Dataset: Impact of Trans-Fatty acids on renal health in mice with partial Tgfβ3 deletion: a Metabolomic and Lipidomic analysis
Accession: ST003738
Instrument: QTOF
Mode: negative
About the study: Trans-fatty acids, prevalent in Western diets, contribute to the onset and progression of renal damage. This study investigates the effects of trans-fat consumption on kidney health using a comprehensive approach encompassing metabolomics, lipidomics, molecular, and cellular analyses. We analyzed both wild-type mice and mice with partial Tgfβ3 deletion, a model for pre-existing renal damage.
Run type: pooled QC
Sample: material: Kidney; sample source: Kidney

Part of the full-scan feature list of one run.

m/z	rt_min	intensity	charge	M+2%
868.441	14.87	4.6e3	1	25
722.515	14.89	2.0e5	1	9
760.513	14.89	6.7e3	-	-
716.523	14.91	2.5e4	1	-
698.513	14.91	1.3e4	1	-
810.562	14.96	1.2e4	1	-
904.568	15.01	1.9e4	1	-
776.558	15.01	5.5e3	1	-
972.554	15.01	4.0e3	1	27
836.584	15.02	4.0e5	1	-
807.586	15.02	6.3e3	1	-
982.517	15.04	4.6e3	1	45
801.612	15.06	5.1e3	1	-
872.563	15.07	1.5e4	1	17
804.578	15.09	3.1e5	1	11
789.585	15.21	8.9e3	-	-
908.504	15.22	3.9e3	-	-
772.530	15.24	2.1e5	1	13
840.516	15.24	1.2e4	1	18
812.579	15.26	4.0e4	1	13
610.541	15.26	4.2e3	1	-
788.580	15.29	1.8e4	-	-
918.458	15.29	5.0e3	-	-
860.580	15.32	1.2e4	1	-
91.022	15.37	6.1e3	-	-
748.529	15.39	1.0e5	1	-
786.529	15.39	2.6e4	1	-
725.531	15.39	5.8e3	1	-
887.565	15.41	5.3e4	1	14
832.511	15.42	1.4e4	1	-
900.507	15.42	3.9e3	1	-
810.531	15.44	2.6e5	1	10
936.467	15.44	3.9e3	1	32
790.541	15.46	1.2e5	1	-
858.526	15.46	8.1e3	1	-
955.452	15.46	4.8e3	1	-
910.458	15.46	4.4e3	-	-
816.516	15.47	7.3e3	-	-
862.597	15.49	4.6e4	1	19
165.041	15.51	4.7e3	1	-
742.540	15.52	8.3e4	1	12
878.592	15.52	4.6e4	1	-
239.060	15.56	9.4e3	-	-
896.496	15.59	4.2e3	-	-
911.462	15.61	1.7e4	-	-
897.488	15.61	4.9e3	-	-
766.542	15.62	1.0e6	1	11
834.528	15.62	6.6e4	1	-
912.467	15.62	2.3e4	1	24
980.454	15.62	5.7e3	1	35
953.473	15.62	3.9e3	1	-
902.513	15.64	1.3e4	1	-
223.028	15.66	3.5e4	-	-
225.026	15.71	4.6e3	-	-
911.563	15.72	4.5e3	1	-
899.581	15.77	4.5e3	-	-
764.581	15.79	2.6e4	-	-
923.581	15.79	5.2e3	-	-
808.605	15.81	8.0e3	-	-
830.593	15.82	1.3e5	1	-
224.029	15.82	7.3e3	-	-
854.593	15.84	1.7e5	1	-
765.584	15.86	1.1e4	-	-
832.597	15.89	1.6e4	-	-
898.578	15.91	7.7e3	-	-
922.578	15.94	9.7e3	-	-
700.529	15.97	3.8e4	1	-
206.973	15.99	1.3e4	-	-
178.978	15.99	4.2e3	-	-
180.974	16.01	7.0e3	-	-
136.984	16.01	6.9e3	-	-
702.539	16.02	5.8e3	-	-
886.606	16.04	8.9e3	1	-
840.607	16.06	7.0e3	-	-
134.988	16.06	4.6e3	-	-
862.658	16.09	5.9e3	1	20
976.131	16.09	5.5e3	1	73
906.582	16.09	4.3e3	1	21
838.597	16.11	5.3e4	1	-
162.983	16.11	1.0e4	-	-
816.656	16.11	6.9e3	1	14
1005.052	16.19	5.3e3	2	-
803.628	16.24	2.5e4	1	15
812.544	16.26	1.3e4	1	-
753.473	16.26	8.4e3	-	-
727.475	16.26	5.0e3	1	-
772.398	16.27	7.2e3	1	42
782.426	16.27	5.5e3	1	15
878.603	16.39	7.0e4	1	31
99.926	16.39	8.6e3	-	-
920.473	16.39	4.5e3	1	-
774.546	16.41	1.7e5	1	12
842.531	16.41	1.3e4	1	-
792.557	16.42	2.8e4	1	-
791.600	16.42	2.6e4	-	-
806.591	16.46	2.6e4	1	-
780.557	16.46	6.5e3	1	25
790.597	16.49	5.8e4	-	-
856.602	16.52	2.4e4	-	-
858.595	16.52	5.3e3	-	-
